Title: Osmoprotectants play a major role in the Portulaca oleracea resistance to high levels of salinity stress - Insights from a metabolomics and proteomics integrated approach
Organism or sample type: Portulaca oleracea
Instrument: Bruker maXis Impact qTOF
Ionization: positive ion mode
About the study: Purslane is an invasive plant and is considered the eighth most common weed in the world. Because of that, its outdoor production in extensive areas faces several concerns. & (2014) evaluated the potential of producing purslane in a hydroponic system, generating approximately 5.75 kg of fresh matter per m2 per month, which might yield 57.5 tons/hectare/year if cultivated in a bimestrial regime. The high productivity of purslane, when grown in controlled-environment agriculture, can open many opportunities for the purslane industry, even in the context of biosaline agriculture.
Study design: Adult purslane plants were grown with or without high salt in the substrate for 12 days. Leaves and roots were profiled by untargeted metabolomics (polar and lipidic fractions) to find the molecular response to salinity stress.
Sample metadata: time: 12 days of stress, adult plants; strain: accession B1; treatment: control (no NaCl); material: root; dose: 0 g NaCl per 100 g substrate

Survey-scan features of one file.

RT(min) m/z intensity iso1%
5.35 631.5 1.1e4 -
5.35 323.1 3.0e3 -
5.35 615.5 1.2e4 40
5.36 610.5 8.9e3 49
5.37 632.5 5.5e3 45
5.43 547.4 6.8e3 -
5.46 323.1 3.2e3 -
5.47 371.3 3.0e3 -
5.48 569.4 6.0e3 -
5.50 397.4 8.5e3 33
5.50 762.6 1.8e4 -
5.55 323.1 3.9e3 -
5.58 414.4 3.2e3 30
5.60 413.4 7.7e3 -
5.63 307.2 2.8e3 -
5.64 294.9 3.3e3 -
5.65 762.6 1.4e4 -
5.66 294.9 2.9e3 -
5.68 323.1 2.7e3 -
5.76 762.6 1.1e4 -
5.80 294.9 3.5e3 19
5.81 371.3 3.0e3 -
5.82 307.2 3.0e3 -
5.85 323.1 2.9e3 -
5.85 762.6 7.7e3 -
5.88 371.3 2.7e3 -
5.94 323.1 3.1e3 -
5.96 586.4 3.2e3 -
5.97 329.2 2.7e3 -
6.00 307.2 2.6e3 -
6.01 294.9 3.6e3 -
6.04 585.4 7.1e3 -
6.08 323.1 3.0e3 -
6.15 762.6 5.2e3 -
6.15 323.1 3.1e3 -
6.20 294.9 3.4e3 -
6.22 307.2 2.9e3 -
6.24 762.6 4.4e3 -
6.26 790.6 2.8e3 -
6.28 371.3 2.9e3 -
6.33 894.7 3.3e3 68
6.33 307.2 2.6e3 -
6.34 323.1 2.7e3 34
6.38 294.9 3.0e3 -
6.42 323.1 2.7e3 -
6.49 371.3 3.2e3 -
6.49 323.1 2.8e3 33
6.51 762.6 3.2e3 -
6.51 294.9 3.0e3 -
6.53 305.1 6.6e3 -
6.53 323.1 2.8e3 -
6.58 294.9 2.8e3 -
6.61 371.3 2.6e3 -
6.62 471.8 2.6e3 -
6.64 567.4 3.0e3 48
6.64 531.4 5.8e3 44
6.65 762.6 2.7e3 -
6.66 545.5 4.8e3 -
6.66 323.1 2.8e3 -
6.67 501.4 5.6e3 -
6.67 523.4 2.6e3 -
6.74 294.9 3.0e3 -
6.74 762.6 2.8e3 -
6.75 305.1 5.8e3 -
6.75 323.1 2.9e3 30
6.80 371.3 3.0e3 -
6.84 323.1 3.2e3 -
6.87 371.3 2.7e3 -
6.90 294.9 2.8e3 -
6.92 371.3 2.7e3 -
6.93 323.1 3.8e3 -
6.99 323.1 2.7e3 25
7.04 371.3 3.0e3 -
7.06 323.1 2.9e3 -
7.07 762.6 2.7e3 -
7.08 585.4 6.7e3 -
7.14 323.1 3.0e3 -
7.16 371.3 2.8e3 -
7.20 371.3 3.0e3 32
7.20 327.2 2.7e3 -
7.22 294.9 3.1e3 -
7.27 323.1 2.9e3 -
7.39 323.1 3.7e3 -
7.40 371.3 2.6e3 -
7.45 371.3 3.2e3 37
7.47 294.9 2.8e3 -
7.56 307.2 2.8e3 -
7.58 471.8 4.1e3 -
7.58 379.0 2.9e3 -
7.58 489.8 2.8e3 33
7.62 294.9 3.0e3 -
7.68 294.9 2.7e3 -
7.68 307.1 2.8e3 -
7.71 323.1 2.9e3 -
7.72 294.9 2.7e3 -
7.77 922.0 4.1e3 -
7.77 622.0 3.4e3 -
7.78 323.1 2.9e3 -
7.79 371.3 2.7e3 -
7.87 294.9 3.0e3 -
